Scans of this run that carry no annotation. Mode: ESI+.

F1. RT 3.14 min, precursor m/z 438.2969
{"mz": [113.0015,169.0261,253.2471,421.2716,438.2928], "relInt": [96,497,25,999,350]}

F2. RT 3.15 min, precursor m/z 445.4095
{"mz": [100.1126,101.1133,121.0683,165.0908,278.2141,309.2098,310.2033,311.2073,311.2216,316.1811,323.2193,323.2319,324.2283,324.2539,325.2323,385.2316,385.2520,427.2431,427.3388,427.3773,428.3003,445.4100], "relInt": [28,16,13,48,39,28,28,76,28,21,77,11,121,50,195,15,97,16,37,41,120,999]}

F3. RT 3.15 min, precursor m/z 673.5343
{"mz": [329.2413,367.2807,389.2597,613.2780,613.4948,613.5175,673.5322], "relInt": [999,175,63,19,36,23,766]}

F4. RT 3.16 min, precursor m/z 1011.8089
{"mz": [309.2096,383.2450,401.2575,635.4845,653.5012,667.5151,727.5363,1011.8077], "relInt": [75,20,17,38,31,999,140,873]}

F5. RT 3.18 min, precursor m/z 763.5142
{"mz": [309.2107,365.2333,383.2466,401.2574,419.2252,475.2965,579.4581,616.1739,616.4245,630.4384,635.4924,653.4997,690.4624,703.2720,727.5392,745.4680,763.5147], "relInt": [170,9,78,90,77,27,7,234,5,10,133,157,46,15,220,8,999]}

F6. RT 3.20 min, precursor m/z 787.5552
{"mz": [309.2102,367.2801,383.2469,401.2564,443.2578,475.2795,503.1941,635.4906,653.5012,667.5186,727.4637,727.5378,787.5562], "relInt": [119,54,40,26,999,12,12,42,41,21,11,161,686]}

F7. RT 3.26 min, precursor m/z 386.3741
{"mz": [59.0636,69.0697,73.0334,74.1006,81.0746,83.0878,88.1133,163.1527,175.1442,177.1040,227.1682,228.1940,244.1905,256.1324,257.1269,327.0803,369.1119,369.1322,369.1650,369.1811,369.3462,386.3717], "relInt": [902,53,82,44,47,55,68,73,106,58,84,161,116,69,55,232,92,86,98,139,36,999]}

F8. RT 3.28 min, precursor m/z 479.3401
{"mz": [59.0631,88.0786,88.1136,89.1176,309.2069,358.9576,419.0494,419.3008,461.3141], "relInt": [999,56,786,286,26,128,31,61,36]}

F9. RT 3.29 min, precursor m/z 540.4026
{"mz": [59.0640,88.1119,283.0417,327.1928,341.0254,372.9640,413.2650,480.1047,480.2167,481.2213,523.1078,540.4025], "relInt": [28,303,19,61,62,108,91,25,98,179,206,999]}

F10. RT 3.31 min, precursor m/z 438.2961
{"mz": [113.0008,169.0259,419.9346,421.2713,438.2983], "relInt": [123,639,19,999,270]}

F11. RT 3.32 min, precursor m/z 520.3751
{"mz": [83.0925,88.1097,100.1133,184.0716,503.3114,520.3777], "relInt": [51,20,201,29,49,999]}

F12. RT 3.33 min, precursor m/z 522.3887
{"mz": [88.1140,100.1131,101.1105,101.1176,102.1299,132.1391,522.3873], "relInt": [33,46,31,22,611,197,999]}

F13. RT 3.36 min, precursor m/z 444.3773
{"mz": [57.0741,89.0581,121.0638,133.0841,151.0735,165.0925,185.1187,191.1090,203.1059,217.9639,271.1640,277.2176,315.1863,323.9504,324.2134,324.2457,371.2224,409.3086,427.3081,427.3836], "relInt": [57,43,72,61,125,116,46,31,113,103,93,94,340,41,61,61,87,251,999,93]}

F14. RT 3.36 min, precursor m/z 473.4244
{"mz": [88.1102,133.0881,166.0939,234.1902,315.1653,315.1825,316.1865,413.2670,428.3003,428.3178,437.3515], "relInt": [10,30,42,10,23,117,160,999,27,27,41]}

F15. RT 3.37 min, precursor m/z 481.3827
{"mz": [59.0637,88.1168,89.1145,112.9989,119.0911,169.0294,210.9731,256.9625,256.9976,272.9519,316.9355,361.0103,394.2318,421.1897,421.2777,463.3793,464.3840], "relInt": [58,397,136,128,35,595,47,51,26,27,86,91,127,33,999,345,173]}

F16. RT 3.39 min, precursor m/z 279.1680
{"mz": [54.9882,77.0425,88.1138,98.9763,121.0293,149.0228,157.0503,158.9963,159.0324,159.0690,171.0342,173.0526,201.0461,205.0862,219.0196,219.0550,219.0896,219.1255,262.1578], "relInt": [23,14,29,999,13,234,11,452,735,21,14,23,249,27,34,221,170,12,11]}

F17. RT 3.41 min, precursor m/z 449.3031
{"mz": [59.0640,388.9836,449.2984], "relInt": [378,27,999]}

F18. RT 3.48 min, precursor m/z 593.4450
{"mz": [89.0600,584.9194,593.4425], "relInt": [50,296,999]}

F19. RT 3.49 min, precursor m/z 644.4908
{"mz": [89.0635,133.0811,254.0920,414.2641,459.2632,459.2832,515.3602,521.2437,644.4888], "relInt": [19,19,21,27,7,124,23,8,999]}

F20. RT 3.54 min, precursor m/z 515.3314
{"mz": [88.1133,125.1089,228.9588,231.0984,391.0108,392.9711,394.9615,413.2624,414.2666,433.2458,437.2269,453.3328,455.0430,455.2426,471.3430,471.3653,480.3649,513.6829,515.3338], "relInt": [10,15,10,5,7,61,7,14,55,21,57,130,14,58,225,15,22,23,999]}

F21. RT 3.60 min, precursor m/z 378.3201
{"mz": [81.0719,98.9743,100.1116,123.1192,127.0827,149.0240,201.0485,256.9655,257.9677,258.9659,279.0900,295.1759,315.1714,317.9406,317.9767,318.0162,318.0285,318.0794,341.7784,343.3121,361.3168,378.3228], "relInt": [26,21,20,116,19,40,18,307,355,37,123,74,20,20,27,31,65,20,21,32,18,999]}

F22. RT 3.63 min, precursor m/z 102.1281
{"mz": [57.0721,60.0475,60.0847,74.1021,84.0846,102.1297], "relInt": [7,304,241,11,5,999]}

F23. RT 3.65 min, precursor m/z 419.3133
{"mz": [71.0900,85.1023,88.1135,89.1152,149.0233,198.9570,210.9511,256.9574,293.1681,298.9424,358.9486,358.9744,363.1663,375.3176,419.3110], "relInt": [54,39,46,60,207,120,92,136,109,110,268,121,121,164,999]}

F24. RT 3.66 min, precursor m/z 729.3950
{"mz": [59.0639,338.9606,339.1464,413.2596,609.1622,616.1841,633.1623,669.0810,669.1070,669.1462,669.2502,687.3223,729.3882], "relInt": [29,26,7,59,71,149,9,25,56,28,37,28,999]}

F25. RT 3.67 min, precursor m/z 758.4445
{"mz": [88.1124,281.0466,355.0635,638.1263,638.1762,698.1630,698.1854,758.4451], "relInt": [98,109,42,14,14,128,25,999]}

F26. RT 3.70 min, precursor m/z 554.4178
{"mz": [59.0619,281.0591,536.3243,554.4165], "relInt": [11,82,81,999]}

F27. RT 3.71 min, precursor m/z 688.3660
{"mz": [177.1106,431.2285,433.1005,551.2866,671.3586,688.3731], "relInt": [57,356,624,402,999,525]}

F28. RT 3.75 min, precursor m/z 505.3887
{"mz": [89.0581,445.0189,445.1335,447.3697,488.3590], "relInt": [149,664,332,999,696]}

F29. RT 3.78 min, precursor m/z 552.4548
{"mz": [88.1141,223.0831,317.1068,358.3126,552.4606], "relInt": [263,62,74,79,999]}

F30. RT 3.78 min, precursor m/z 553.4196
{"mz": [59.0627,59.0675,88.1147,89.1172,473.2776,493.2494,493.2678,553.4187], "relInt": [105,16,83,12,27,55,28,999]}

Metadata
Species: Homo sapiens
Study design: Study of how chronic exercise training and an acute exercise session affect metabolic risk factors and adipose tissue in overweight adults. Adipose tissue was sampled before and one hour after a 1 h exercise session. Pooled plasma, lipid standards and experiment pools serve as controls.
Run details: method: QTOF positive mode; treatment: before acute exercise; material: subcutaneous adipose tissue
Project: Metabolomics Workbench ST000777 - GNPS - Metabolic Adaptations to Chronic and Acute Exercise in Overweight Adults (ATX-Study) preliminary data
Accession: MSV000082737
